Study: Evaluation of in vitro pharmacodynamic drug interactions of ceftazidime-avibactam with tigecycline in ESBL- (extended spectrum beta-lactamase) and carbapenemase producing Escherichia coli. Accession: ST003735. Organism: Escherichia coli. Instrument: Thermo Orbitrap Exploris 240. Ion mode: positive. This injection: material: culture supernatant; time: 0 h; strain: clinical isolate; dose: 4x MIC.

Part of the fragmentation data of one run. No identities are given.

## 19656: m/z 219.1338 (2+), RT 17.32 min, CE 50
strong (>30%): 86.0962 84.0807 74.0599 72.0808 60.0444
medium (5-30%): 237.0906 228.4196 173.1276 143.7345 108.3294 83.8962 72.1952 67.9178 66.5487 56.0496

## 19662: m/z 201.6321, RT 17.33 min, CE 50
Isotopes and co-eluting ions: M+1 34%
strong (>30%): 70.0650
medium (5-30%): 51.0564

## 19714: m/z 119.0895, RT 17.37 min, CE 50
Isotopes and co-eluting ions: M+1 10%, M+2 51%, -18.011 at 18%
strong (>30%): 73.0842
medium (5-30%): 103.0542 74.9395 72.0808

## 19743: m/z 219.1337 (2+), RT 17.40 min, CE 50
strong (>30%): 86.0961 84.0805 74.0599 72.0807 60.0442
medium (5-30%): 228.4114 226.8103 173.1286 154.3050 132.1022 130.1143 118.0860 56.8254 56.0495

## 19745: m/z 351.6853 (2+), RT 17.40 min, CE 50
strong (>30%): 228.4396 228.4084 86.0600
medium (5-30%): 546.2599 535.6006 113.6793

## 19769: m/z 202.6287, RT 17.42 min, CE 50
strong (>30%): 86.0965 84.0808
medium (5-30%): 104.3926 91.7394 83.3953 75.0157 74.4110 65.4715 52.5976

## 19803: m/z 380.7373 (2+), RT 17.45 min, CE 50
strong (>30%): 228.4151 84.0806
medium (5-30%): 502.5621 129.1024 98.9581

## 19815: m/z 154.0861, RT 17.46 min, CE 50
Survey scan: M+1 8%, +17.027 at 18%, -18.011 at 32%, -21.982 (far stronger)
strong (>30%): 154.0866 108.0807

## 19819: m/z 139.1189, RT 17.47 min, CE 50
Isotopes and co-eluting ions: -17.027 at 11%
strong (>30%): 92.1100 70.0652 48.0060

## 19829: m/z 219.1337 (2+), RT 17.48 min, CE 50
strong (>30%): 84.0806
medium (5-30%): 228.4291 228.4012 136.0755 129.1029 86.0964 74.0600 60.0444 56.0494
weak (<5%): 420.4204 91.0546 72.0808

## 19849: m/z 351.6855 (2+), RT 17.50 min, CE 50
strong (>30%): 638.3978 435.5717 358.2290 228.4036 195.1202 86.0600

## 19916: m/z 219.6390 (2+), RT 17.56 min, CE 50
strong (>30%): 84.0807
medium (5-30%): 228.4215 136.0761 132.1020 129.1025 86.0964 74.0601 72.0807 60.0443 56.0497
weak (<5%): 393.6812 260.7796 107.0496 85.0844 66.2718 56.3337 55.5012 50.8103

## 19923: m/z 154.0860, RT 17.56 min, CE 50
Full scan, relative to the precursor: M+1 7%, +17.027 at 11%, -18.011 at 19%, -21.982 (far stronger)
strong (>30%): 154.0860 108.0808

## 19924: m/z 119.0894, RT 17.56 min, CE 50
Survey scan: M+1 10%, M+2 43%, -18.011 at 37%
strong (>30%): 73.0841 72.0808
medium (5-30%): 104.8906

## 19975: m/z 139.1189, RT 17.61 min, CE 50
strong (>30%): 139.1227 130.9314 92.1104 73.9894 70.0651
medium (5-30%): 111.0922

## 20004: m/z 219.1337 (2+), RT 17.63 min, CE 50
strong (>30%): 228.4224 86.0960 84.0807 74.0599 72.0807 60.0444
medium (5-30%): 397.7387 159.0258 139.7320 132.1017 60.9223 56.4990 56.0494 55.6509 50.3030

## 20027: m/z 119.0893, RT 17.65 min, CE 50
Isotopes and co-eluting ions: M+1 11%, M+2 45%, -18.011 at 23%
strong (>30%): 73.0840
medium (5-30%): 98.5291 72.0807 66.7434 56.0577

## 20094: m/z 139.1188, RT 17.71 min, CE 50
strong (>30%): 139.1226 92.1102 70.0650 56.8962

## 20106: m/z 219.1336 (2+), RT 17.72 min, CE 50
strong (>30%): 228.4071 86.0961 74.0598 72.0808 60.0443
medium (5-30%): 303.5776 228.4387 132.1019 112.6157 110.4246 103.5814 102.7678 101.5039 97.5235 84.0806 76.1756 63.7211 56.0496

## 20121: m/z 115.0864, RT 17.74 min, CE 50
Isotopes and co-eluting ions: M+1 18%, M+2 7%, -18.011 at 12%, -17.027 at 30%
strong (>30%): 70.0650
medium (5-30%): 115.0864

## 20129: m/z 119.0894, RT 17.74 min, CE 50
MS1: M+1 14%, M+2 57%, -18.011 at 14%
strong (>30%): 103.0543 73.0840 56.0575
medium (5-30%): 119.0896

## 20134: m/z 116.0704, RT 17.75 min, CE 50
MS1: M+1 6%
strong (>30%): 70.0650
medium (5-30%): 116.0704

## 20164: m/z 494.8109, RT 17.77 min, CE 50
strong (>30%): 228.4213 79.8230
medium (5-30%): 194.0774 154.1513 71.5285

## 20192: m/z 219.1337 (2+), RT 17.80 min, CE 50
strong (>30%): 228.4177 86.0964 74.0599 72.0809 60.0443
medium (5-30%): 361.9793 176.7942 132.1021 109.1955 84.0811 83.3109

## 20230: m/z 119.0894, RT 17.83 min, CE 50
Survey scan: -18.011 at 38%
strong (>30%): 73.0841 72.0805 67.1941
medium (5-30%): 67.4698 42.7171

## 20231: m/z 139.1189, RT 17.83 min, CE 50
strong (>30%): 92.1103
medium (5-30%): 102.0260

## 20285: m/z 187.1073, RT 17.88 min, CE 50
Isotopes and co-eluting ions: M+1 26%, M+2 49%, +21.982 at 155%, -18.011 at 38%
strong (>30%): 70.0650
medium (5-30%): 142.0860 138.3859 107.3271 88.9285 58.3089 47.4864

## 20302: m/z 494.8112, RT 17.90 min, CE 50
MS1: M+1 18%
strong (>30%): 382.5672 318.7936 228.4278 228.4006 71.1946 56.6118

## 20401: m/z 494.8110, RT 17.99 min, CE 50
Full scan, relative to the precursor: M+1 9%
strong (>30%): 457.3880 228.4314 228.4023 182.3169 94.5164 60.8405

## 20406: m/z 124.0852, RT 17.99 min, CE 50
strong (>30%): 124.0865 106.8880

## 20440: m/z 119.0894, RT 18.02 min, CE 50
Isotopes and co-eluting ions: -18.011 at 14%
strong (>30%): 73.0838
medium (5-30%): 73.0795 68.3979

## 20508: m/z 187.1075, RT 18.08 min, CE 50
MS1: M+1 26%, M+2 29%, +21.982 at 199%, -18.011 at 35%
strong (>30%): 70.0651
medium (5-30%): 179.5139 168.5729 77.8392 77.3125 71.1860 61.9121 42.8214

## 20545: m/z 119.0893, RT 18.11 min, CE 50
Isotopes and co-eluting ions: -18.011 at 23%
strong (>30%): 73.0841 62.0797 59.9028
medium (5-30%): 110.9937 52.9161

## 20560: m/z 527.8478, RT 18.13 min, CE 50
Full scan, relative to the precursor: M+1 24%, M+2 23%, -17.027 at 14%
strong (>30%): 228.4323 228.3999
medium (5-30%): 179.8859 105.5000 90.4321 78.3657 69.2297

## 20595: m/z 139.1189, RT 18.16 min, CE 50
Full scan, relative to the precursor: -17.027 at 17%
strong (>30%): 139.1227 99.9807 92.1102 70.0650

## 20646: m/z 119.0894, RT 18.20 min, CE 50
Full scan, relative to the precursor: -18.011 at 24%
strong (>30%): 73.0841 72.0807 56.0579 56.0496

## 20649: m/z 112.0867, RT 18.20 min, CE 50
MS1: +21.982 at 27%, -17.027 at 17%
strong (>30%): 112.0863 95.0603
medium (5-30%): 84.0810 78.8974 70.0653

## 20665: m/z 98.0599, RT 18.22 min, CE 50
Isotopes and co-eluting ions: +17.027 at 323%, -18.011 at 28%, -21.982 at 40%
strong (>30%): 98.0601 70.0651

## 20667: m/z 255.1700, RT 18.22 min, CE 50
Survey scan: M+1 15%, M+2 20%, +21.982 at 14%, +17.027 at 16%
strong (>30%): 255.1717 227.7702 86.0965 70.0651 63.0582 58.0840
medium (5-30%): 103.0360

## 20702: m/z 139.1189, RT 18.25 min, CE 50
strong (>30%): 121.0394 117.1084 92.1104 83.9893 70.9430 70.0652 41.0540

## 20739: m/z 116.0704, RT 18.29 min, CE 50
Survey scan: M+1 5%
strong (>30%): 70.0650
medium (5-30%): 116.0705

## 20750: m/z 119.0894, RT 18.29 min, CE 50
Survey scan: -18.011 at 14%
strong (>30%): 103.0542 73.0842 72.0806
medium (5-30%): 91.9009

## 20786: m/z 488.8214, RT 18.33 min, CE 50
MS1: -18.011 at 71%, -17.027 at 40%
strong (>30%): 228.4286 228.3982 206.3999
medium (5-30%): 293.9919 190.6830 117.4753 75.6691

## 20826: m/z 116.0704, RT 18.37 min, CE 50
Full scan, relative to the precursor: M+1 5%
strong (>30%): 70.0650
medium (5-30%): 116.0705

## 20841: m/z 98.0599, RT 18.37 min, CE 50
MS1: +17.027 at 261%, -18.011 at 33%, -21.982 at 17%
strong (>30%): 98.0602 70.0650

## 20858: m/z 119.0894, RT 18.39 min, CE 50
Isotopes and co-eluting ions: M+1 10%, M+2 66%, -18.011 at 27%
strong (>30%): 103.0541 73.8992 73.0841 72.9723 56.0575

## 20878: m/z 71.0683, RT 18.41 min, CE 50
strong (>30%): 71.0683
weak (<5%): 67.6037

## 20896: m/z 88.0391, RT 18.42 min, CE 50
strong (>30%): 88.0393 42.0337
medium (5-30%): 71.0860 71.0162 70.0650

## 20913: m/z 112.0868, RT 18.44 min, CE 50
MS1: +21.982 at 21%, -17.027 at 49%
strong (>30%): 112.0866 95.0603
medium (5-30%): 84.0809 67.0693

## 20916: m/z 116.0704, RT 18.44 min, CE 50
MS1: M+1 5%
strong (>30%): 70.0650
medium (5-30%): 116.0705

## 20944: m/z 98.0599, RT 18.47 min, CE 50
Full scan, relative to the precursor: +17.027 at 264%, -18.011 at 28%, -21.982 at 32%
strong (>30%): 98.0600 70.0649
